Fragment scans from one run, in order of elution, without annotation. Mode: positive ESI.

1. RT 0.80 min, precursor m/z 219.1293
86.099:11 95.060:4 110.071:15 111.076:4 112.067:4 116.056:4 127.041:4 132.102:35 144.063:4 156.079:20 157.134:24 166.062:28 170.059:4 172.133:4 173.127:27 175.118:8 178.133:11 185.128:4 201.083:4 201.124:5 202.109:9 219.132:100

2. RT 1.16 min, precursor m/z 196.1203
98.066:27 101.109:14 103.052:12 120.042:12 120.081:100 129.097:26 130.087:13 131.056:16 141.111:12 147.109:14 149.109:9 150.065:11 152.099:11 169.139:13 177.086:17 181.121:15 196.123:24

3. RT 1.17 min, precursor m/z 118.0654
116.048:2 118.065:100

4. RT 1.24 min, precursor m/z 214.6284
84.044:9 86.092:10 115.083:7 123.079:10 130.048:100 131.056:12 143.122:15 143.983:8 147.109:10 157.135:30 166.123:8 167.082:10 167.106:8 169.085:10 173.123:17 181.099:9 185.124:8 185.168:10 197.124:12 199.111:16 205.130:10 213.123:19

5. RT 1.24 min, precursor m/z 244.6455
86.097:89 102.060:38 104.054:94 120.081:100 141.096:33 146.062:71 147.116:99 148.103:45 168.082:35 173.080:39 180.094:32 183.112:42 183.145:46 185.166:59 197.063:44 199.143:34 215.137:34 217.131:55 221.033:32 227.087:44 228.139:34 232.109:43

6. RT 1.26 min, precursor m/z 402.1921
84.048:23 130.048:22 148.058:94 157.079:24 173.095:42 187.103:21 188.070:70 189.081:20 197.133:21 199.069:19 205.098:35 212.104:29 218.106:22 230.115:44 235.090:35 240.130:25 327.180:19 332.142:100 333.147:44 373.174:34 400.203:37 400.239:68

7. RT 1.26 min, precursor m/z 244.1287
84.083:95 86.077:51 86.098:57 100.075:54 103.050:55 104.049:100 110.076:66 120.061:55 121.072:49 130.051:53 143.070:55 143.118:54 171.081:57 173.093:54 183.142:97 195.114:50 199.088:63 209.084:51 217.131:89 219.143:62 226.159:69 227.106:48

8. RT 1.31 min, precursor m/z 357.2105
127.093:8 129.103:18 131.101:10 147.077:8 148.063:8 166.091:9 197.128:12 208.055:10 209.089:14 224.077:9 225.064:9 227.169:14 229.159:11 242.150:100 243.111:17 243.144:14 244.156:16 246.195:8 339.090:9 355.171:10 355.192:11 357.213:43

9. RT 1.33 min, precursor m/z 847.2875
165.106:8 199.070:6 241.080:6 244.130:21 258.107:7 259.107:16 276.127:14 277.122:6 282.107:23 310.108:10 328.120:23 428.244:7 439.143:6 443.117:6 444.248:9 456.171:6 474.184:21 475.187:10 575.248:6 749.315:15 807.998:36 847.288:100

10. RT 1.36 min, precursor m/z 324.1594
114.095:12 146.063:9 159.096:10 166.068:13 174.078:12 175.120:9 183.155:11 192.114:9 200.147:9 207.107:11 228.135:9 229.153:100 244.141:10 247.142:9 249.126:9 255.126:9 272.134:81 273.145:10 276.170:9 301.088:12 306.156:9 308.135:10

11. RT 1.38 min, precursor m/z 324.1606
112.086:17 120.064:19 151.084:13 183.151:35 195.070:23 200.150:20 207.121:14 213.087:17 213.118:18 219.149:21 229.154:39 230.158:13 244.127:15 247.149:23 255.110:17 271.151:15 272.131:100 281.176:14 301.157:16 306.138:24 310.153:16 324.157:35

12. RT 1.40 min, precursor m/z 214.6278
84.045:6 86.102:10 102.057:7 115.089:13 127.125:9 130.030:9 130.051:100 131.046:7 167.076:8 167.117:14 173.105:9 177.079:10 185.117:9 185.130:11 186.131:12 187.096:6 196.116:7 199.054:8 201.089:8 210.040:8 211.144:7 213.122:70

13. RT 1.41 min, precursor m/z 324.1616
115.086:12 120.081:21 128.095:11 130.086:9 166.059:23 183.115:12 183.150:30 213.082:23 219.120:11 219.144:14 220.156:11 227.098:11 229.154:100 235.102:11 247.152:17 248.138:11 251.144:9 272.134:84 301.164:15 303.062:10 312.069:9 322.117:10

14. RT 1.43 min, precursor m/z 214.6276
84.045:20 84.066:18 115.089:33 116.066:21 120.081:17 129.107:15 130.018:31 130.052:100 153.030:16 157.128:14 168.098:14 170.081:17 181.103:13 185.062:23 185.133:54 185.174:20 186.119:18 195.107:20 201.064:18 201.125:24 213.098:13 213.121:34

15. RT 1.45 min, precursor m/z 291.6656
86.100:26 110.072:19 118.086:63 129.054:18 129.080:19 129.103:81 158.058:20 169.133:21 171.113:19 187.103:21 201.103:26 215.138:100 219.159:63 239.094:17 240.094:47 240.131:48 244.139:18 247.103:33 247.155:48 254.155:26 275.152:20 283.149:20

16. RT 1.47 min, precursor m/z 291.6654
84.046:41 86.100:32 110.076:53 129.057:30 129.102:93 158.065:31 195.114:34 204.144:39 215.136:96 217.131:28 219.157:88 227.118:35 231.135:30 240.103:76 244.135:36 247.151:100 251.147:28 260.157:47 283.125:40 283.167:37 290.115:42 290.151:30

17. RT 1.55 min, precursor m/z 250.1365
86.099:10 102.058:17 103.061:10 104.055:33 110.073:15 116.071:12 120.080:100 130.082:10 156.077:100 157.080:11 169.137:12 183.146:10 187.107:8 188.108:13 191.081:9 204.115:8 219.146:64 223.153:9 225.163:10 235.120:49 247.116:17 247.142:13

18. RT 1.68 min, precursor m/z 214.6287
84.047:14 86.100:9 101.067:6 102.054:9 115.068:6 115.090:15 130.050:100 130.082:6 143.119:8 156.074:6 157.137:14 159.111:7 166.119:7 169.133:20 169.843:6 183.144:6 185.123:44 187.072:7 194.116:8 195.111:5 199.182:8 206.138:11

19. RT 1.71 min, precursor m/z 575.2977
187.110:16 199.110:24 199.181:19 215.137:26 217.129:17 227.104:22 227.175:15 233.106:15 244.093:23 244.131:39 245.088:14 245.135:16 331.159:16 332.182:19 340.184:18 342.207:13 349.126:19 373.129:16 428.220:17 443.246:16 572.289:18 573.290:100

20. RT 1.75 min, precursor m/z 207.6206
84.041:20 86.086:7 101.073:6 102.058:8 115.083:7 129.082:7 130.049:100 143.090:6 143.120:25 147.079:6 160.053:5 165.103:7 167.119:6 170.057:5 171.086:6 171.109:24 172.104:4 172.122:7 181.101:7 183.142:8 189.075:4 199.106:14

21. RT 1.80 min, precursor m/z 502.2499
187.107:15 197.129:4 199.108:20 203.102:7 226.119:6 227.100:24 229.114:9 242.152:4 243.139:4 244.127:18 247.129:5 261.146:6 301.150:5 331.161:22 344.179:100 345.147:4 345.182:12 373.139:5 385.172:11 484.250:6 500.279:16 502.250:60

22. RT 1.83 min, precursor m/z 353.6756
104.053:12 120.066:9 120.082:11 127.087:46 129.102:14 130.082:7 147.075:7 147.115:9 175.088:100 176.088:11 177.084:6 203.084:42 204.087:8 217.082:6 235.114:10 244.126:10 244.166:8 245.077:7 260.195:56 263.102:8 352.152:6 353.672:21

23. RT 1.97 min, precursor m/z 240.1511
86.076:14 86.099:45 98.059:15 110.072:81 116.071:15 129.101:10 138.059:11 156.075:82 162.107:10 166.061:39 183.147:11 193.084:11 193.118:14 199.178:58 200.184:12 224.118:11 227.177:37 228.184:10 234.125:19 235.120:100 236.123:15 240.151:31

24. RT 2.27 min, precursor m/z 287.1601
112.087:5 116.071:100 117.073:6 120.081:6 142.098:4 155.078:3 156.097:2 169.107:9 171.114:3 186.133:10 197.102:7 214.128:39 215.133:4 217.132:4 251.150:2

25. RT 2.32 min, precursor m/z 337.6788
86.097:5 110.070:5 116.077:4 120.081:9 128.107:5 130.050:7 136.074:4 143.117:54 147.076:15 171.113:54 172.113:7 219.111:8 227.105:7 233.127:12 233.164:7 235.119:4 244.128:100 245.126:7 245.151:5 253.121:6 261.127:17 261.157:10

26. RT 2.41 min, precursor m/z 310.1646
102.057:6 104.053:75 105.058:9 116.071:4 129.104:8 130.049:8 147.077:4 147.109:6 201.102:5 206.093:7 217.132:18 218.137:7 226.153:10 244.130:13 244.165:100 245.129:11 245.165:9 251.121:14 279.112:7 300.169:5 301.173:4 310.168:13

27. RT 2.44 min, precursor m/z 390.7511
110.074:4 116.073:4 147.074:7 169.132:4 171.149:5 183.146:6 197.156:4 199.140:5 201.122:10 211.146:4 213.122:5 217.132:5 227.104:7 229.103:4 244.128:100 245.132:12 323.247:6 341.203:5 341.257:12 342.258:4 389.187:4 389.235:4

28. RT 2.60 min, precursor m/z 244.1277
86.092:8 136.080:10 147.078:9 170.091:9 172.135:8 180.078:7 188.064:5 197.127:6 200.065:7 215.136:7 217.128:10 225.127:5 227.094:6 233.127:6 234.119:6 244.125:100

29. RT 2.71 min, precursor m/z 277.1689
86.097:100 125.061:5 132.073:4 132.102:15 167.081:13 177.059:6 183.117:6 183.147:26 184.111:5 195.076:14 196.072:7 210.155:5 211.142:16 212.101:49 213.094:7 229.154:50 230.110:5 254.165:18 262.156:5 263.143:4 264.137:7 265.135:4

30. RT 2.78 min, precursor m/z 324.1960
86.098:5 110.071:5 116.071:100 117.077:3 138.055:3 166.061:6 181.109:7 183.149:4 185.165:6 192.074:11 209.058:2 209.103:42 210.109:3 233.136:9 244.128:14 251.151:3 253.124:3 261.138:6 262.142:4 279.144:3 304.170:3 322.184:28

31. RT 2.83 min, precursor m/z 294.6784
86.106:9 97.067:8 116.071:100 129.064:6 167.107:7 183.150:5 199.140:6 215.080:6 231.117:5 232.059:6 235.110:5 235.157:47 237.156:7 239.114:6 242.199:5 253.101:6 253.161:6 263.152:69 264.146:13 270.092:6 293.141:6 293.168:5

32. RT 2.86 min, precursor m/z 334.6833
86.096:6 115.085:2 120.076:2 132.100:3 156.101:7 167.080:12 183.115:3 184.105:10 195.076:3 201.122:100 202.124:10 212.102:46 213.076:2 213.104:7 229.118:33 229.153:45 230.159:7 239.137:4 263.144:5 309.144:4 326.178:5 327.172:3

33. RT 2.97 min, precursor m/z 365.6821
86.099:33 116.071:100 120.080:45 147.067:30 147.097:20 160.102:20 166.089:18 167.081:93 217.132:36 220.044:29 229.153:72 243.087:19 243.124:33 244.086:20 244.166:89 245.127:62 245.168:29 247.079:29 263.135:19 289.129:41 340.129:28 363.238:20

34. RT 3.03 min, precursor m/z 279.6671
86.099:16 98.071:13 107.050:12 120.080:64 125.073:14 166.047:10 166.085:83 167.093:12 169.135:16 171.147:100 172.153:25 180.100:14 182.120:11 183.132:15 195.114:21 197.104:10 199.141:80 201.126:9 213.122:12 229.098:9 263.139:48 264.128:17

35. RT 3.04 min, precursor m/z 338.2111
86.099:30 112.071:11 116.072:100 138.064:14 147.108:11 166.057:15 168.053:11 176.147:11 185.061:18 197.102:11 213.124:15 223.164:11 227.146:11 233.135:17 234.140:13 237.127:69 244.131:28 245.075:12 251.152:28 261.124:11 321.188:15 325.127:12

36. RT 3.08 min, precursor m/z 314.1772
86.096:20 116.073:5 120.074:5 132.102:10 139.125:5 148.066:4 155.078:12 166.085:6 167.125:4 217.086:5 217.131:100 218.137:16 229.149:39 230.164:5 245.127:86 246.128:12 252.131:6 285.145:6 286.165:5 287.176:5 302.147:19 314.175:10

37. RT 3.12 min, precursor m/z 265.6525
86.095:20 87.101:23 109.070:12 116.074:15 120.079:18 127.086:25 132.099:40 155.081:100 157.079:9 183.162:14 186.104:14 217.119:12 217.147:9 223.148:12 228.131:10 229.148:31 240.132:14 252.118:11 252.149:9 256.149:24 257.127:41

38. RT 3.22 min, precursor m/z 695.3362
199.106:10 213.155:8 217.127:12 227.104:18 229.117:9 229.154:19 230.106:9 244.127:39 245.125:40 263.137:13 266.125:8 326.172:24 374.165:23 428.211:14 430.210:8 440.245:9 445.251:13 473.232:10 692.312:10 692.359:8 693.344:14 695.340:100

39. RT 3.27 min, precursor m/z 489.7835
116.072:33 173.128:19 198.121:8 200.139:5 201.126:14 203.101:15 217.130:8 226.119:23 227.114:5 229.154:68 230.158:10 235.149:7 245.127:7 263.134:9 326.205:100 327.211:16 340.166:16 341.140:6 341.158:6 404.171:9 453.242:10 454.243:7

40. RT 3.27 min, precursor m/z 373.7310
101.056:11 111.077:13 116.071:100 130.087:11 167.154:10 193.041:9 198.148:18 201.091:11 208.107:12 213.130:15 223.158:18 229.130:10 229.159:34 244.098:9 244.137:9 244.168:16 245.120:17 287.151:9 289.160:10 308.175:20 355.156:11 355.179:13

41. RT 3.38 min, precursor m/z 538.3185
116.067:27 129.110:13 183.149:18 196.133:13 200.137:17 213.122:18 215.137:100 229.155:45 230.155:16 233.140:17 243.130:14 244.101:13 244.126:18 275.137:16 285.137:13 310.206:15 328.223:55 343.222:14 397.203:13 408.165:16 428.218:23 473.197:12

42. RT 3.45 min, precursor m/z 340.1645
107.046:8 110.095:8 116.074:18 120.079:7 192.101:7 197.126:8 201.102:9 205.120:9 207.105:17 208.096:9 223.144:10 234.120:100 236.134:9 240.071:14 268.063:10 269.078:7 278.074:9 314.191:11 325.106:10 327.156:9 338.203:9 340.164:81

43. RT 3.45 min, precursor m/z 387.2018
116.073:54 130.066:26 148.053:19 166.088:21 183.097:24 184.074:79 186.061:20 188.078:34 189.056:19 213.130:28 215.142:30 218.092:19 229.095:100 229.156:24 230.102:30 244.130:24 269.186:23 314.175:23 353.134:19 370.171:39 385.257:52 387.203:50

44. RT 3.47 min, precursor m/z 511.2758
116.070:35 169.135:8 171.150:23 199.144:28 205.102:7 213.159:7 215.135:12 217.135:15 227.105:8 229.152:19 235.145:9 244.127:19 245.112:100 246.115:10 283.129:26 284.132:7 326.199:8 342.183:12 368.230:10 396.214:26 409.261:7 455.266:8

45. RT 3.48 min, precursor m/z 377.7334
103.052:25 110.075:26 116.074:86 169.133:38 208.070:20 215.135:19 220.140:32 226.129:24 229.150:100 230.167:18 231.177:22 246.079:21 263.143:24 265.175:23 268.166:25 282.187:49 292.128:26 296.196:22 312.184:19 334.233:22 347.221:21 376.137:24

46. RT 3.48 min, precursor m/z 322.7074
116.068:82 151.123:22 163.121:23 170.048:14 177.123:10 178.133:100 179.140:22 184.041:12 189.098:20 190.112:12 218.042:10 223.161:20 235.155:17 246.198:19 258.033:10 277.189:12 291.216:44 292.212:21 304.007:12 319.204:32 320.198:10 321.074:10

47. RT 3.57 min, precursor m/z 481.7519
110.073:9 116.069:15 120.082:95 121.088:12 143.120:9 171.111:27 199.107:22 215.137:10 217.133:22 223.107:100 224.107:27 227.103:32 229.151:28 230.154:11 244.130:28 245.125:38 268.156:13 322.178:10 326.116:11 326.168:37 415.228:17 471.217:11

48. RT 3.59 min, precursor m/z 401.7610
110.071:5 116.068:9 164.112:4 166.062:8 178.130:6 223.157:8 229.109:5 229.152:100 230.154:13 233.143:6 234.121:10 249.103:8 251.147:40 252.155:4 261.133:8 279.150:4 287.166:4 311.075:4 357.158:4 364.229:16 365.239:6 376.194:17

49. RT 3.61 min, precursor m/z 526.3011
116.072:9 168.085:5 171.091:19 181.098:5 183.147:7 215.140:25 227.154:17 228.156:6 229.154:20 239.156:4 244.128:6 245.128:5 263.138:5 267.149:10 284.172:11 312.171:24 313.172:6 395.171:5 395.230:26 396.230:8 413.219:13 526.302:100

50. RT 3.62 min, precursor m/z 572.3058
86.099:4 116.070:10 160.075:6 183.152:4 197.089:11 199.147:9 215.139:7 217.122:4 229.107:5 229.155:100 230.112:32 230.156:14 231.122:5 244.131:6 245.114:10 316.161:10 326.205:5 342.176:6 344.159:18 365.208:6 455.263:5 572.300:17

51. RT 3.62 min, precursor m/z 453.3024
86.099:20 116.067:20 120.081:26 166.087:100 171.109:27 199.101:16 211.170:11 217.136:20 227.098:26 229.153:67 230.161:14 239.169:15 245.123:27 265.154:14 268.167:12 326.167:18 327.173:13 340.228:10 350.217:13 443.235:10 451.303:10 453.309:60

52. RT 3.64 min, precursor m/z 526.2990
116.070:29 129.105:14 215.137:32 217.124:20 227.100:12 229.151:100 230.147:16 233.130:25 235.134:21 243.134:13 244.127:23 245.127:16 245.190:14 246.125:20 252.126:18 255.113:15 264.135:14 267.142:17 294.132:12 328.225:15 365.220:13 526.302:51

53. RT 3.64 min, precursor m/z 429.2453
116.072:8 158.085:8 171.064:9 171.092:13 174.056:32 175.112:8 183.150:10 185.091:11 199.151:7 202.051:12 211.079:7 215.143:14 227.149:39 229.155:81 230.160:23 284.184:9 298.173:49 299.108:73 312.171:7 316.159:23 316.195:8 429.251:100

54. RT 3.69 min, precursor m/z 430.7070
86.099:11 104.047:10 116.069:32 132.100:22 164.081:13 167.077:12 180.096:12 181.100:11 195.111:11 199.105:17 199.146:13 224.072:13 227.101:15 229.153:100 244.126:14 247.116:15 263.079:13 271.137:11 280.137:11 327.133:21 342.149:20 358.146:27

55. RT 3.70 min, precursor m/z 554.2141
116.071:5 136.076:6 183.146:5 199.146:6 200.142:5 213.124:5 217.133:5 227.098:5 229.155:29 230.108:7 230.159:13 244.131:5 245.112:100 246.113:9 324.155:13 325.152:5 326.209:22 327.208:8 407.158:25 408.160:6 552.374:9 554.210:21

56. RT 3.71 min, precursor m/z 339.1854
86.098:9 116.071:100 117.076:8 120.086:9 166.086:15 168.062:9 181.073:8 185.108:24 191.122:5 195.090:11 211.136:5 212.052:7 212.117:50 213.119:6 223.077:14 223.132:5 280.177:10 325.098:5 325.166:6 325.199:12 326.201:10 336.181:5

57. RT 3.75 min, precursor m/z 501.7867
116.068:8 120.082:6 136.076:9 155.083:13 183.148:8 185.163:54 213.156:38 214.163:9 217.133:18 229.152:100 230.158:9 233.124:6 245.127:20 261.123:9 286.177:14 376.220:19 377.219:6 383.228:79 384.225:9 385.238:6 399.203:8 473.265:6

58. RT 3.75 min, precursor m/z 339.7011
86.098:5 116.071:100 117.059:3 117.080:4 125.023:3 128.053:3 156.065:3 157.069:3 183.090:3 185.106:11 186.083:3 189.081:3 195.109:3 212.069:3 212.115:41 213.116:6 223.087:6 229.159:3 256.115:3 325.160:3 325.202:15 326.198:8

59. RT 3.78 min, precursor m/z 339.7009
86.094:34 102.016:13 116.071:55 132.105:19 177.124:17 185.108:19 193.101:14 195.089:11 212.048:14 212.121:100 229.153:13 240.111:20 244.125:13 257.131:17 265.145:12 265.185:12 273.150:12 294.158:13 319.088:14 325.199:40 326.209:12 336.174:12

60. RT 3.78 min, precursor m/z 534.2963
116.074:14 118.090:12 120.042:12 183.149:13 199.096:15 199.149:13 215.137:17 227.097:26 229.152:78 230.146:22 241.153:14 244.125:12 245.113:100 246.114:23 253.119:14 267.072:12 286.181:12 320.132:12 341.220:15 400.716:12 455.236:11 531.283:23

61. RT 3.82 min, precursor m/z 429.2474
86.080:9 116.069:13 158.084:16 201.126:12 216.141:9 217.083:9 227.105:10 227.153:37 228.155:10 229.151:20 232.079:8 244.103:12 244.123:14 283.090:9 294.195:10 298.121:10 298.171:41 299.159:12 316.166:13 317.166:10 354.242:8 429.251:100

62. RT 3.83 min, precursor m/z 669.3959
169.134:22 171.149:13 197.129:33 198.132:16 199.104:19 227.100:30 229.118:20 229.153:17 230.111:26 245.124:23 296.198:32 326.173:13 341.190:19 344.179:100 345.178:15 395.269:35 427.265:11 455.270:11 472.229:13 473.269:17 577.319:13 667.326:12

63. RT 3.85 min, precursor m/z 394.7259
120.074:6 133.048:5 154.093:6 154.119:10 182.120:5 194.115:29 195.087:8 223.086:11 223.143:100 224.143:5 229.154:8 238.118:8 251.133:12 264.131:12 269.147:35 279.131:58 287.029:6 331.165:5 332.160:6 350.208:18 351.211:8 378.200:27

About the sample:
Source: Staphylococcus cohnii
Instrument: maXis
Material: bacterial culture supernatant extract
Setting: healthy human skin isolate
Extract: methanol
Medium: Tryptic Soy Broth
Dataset: Staphylococcus healthy skin isolates
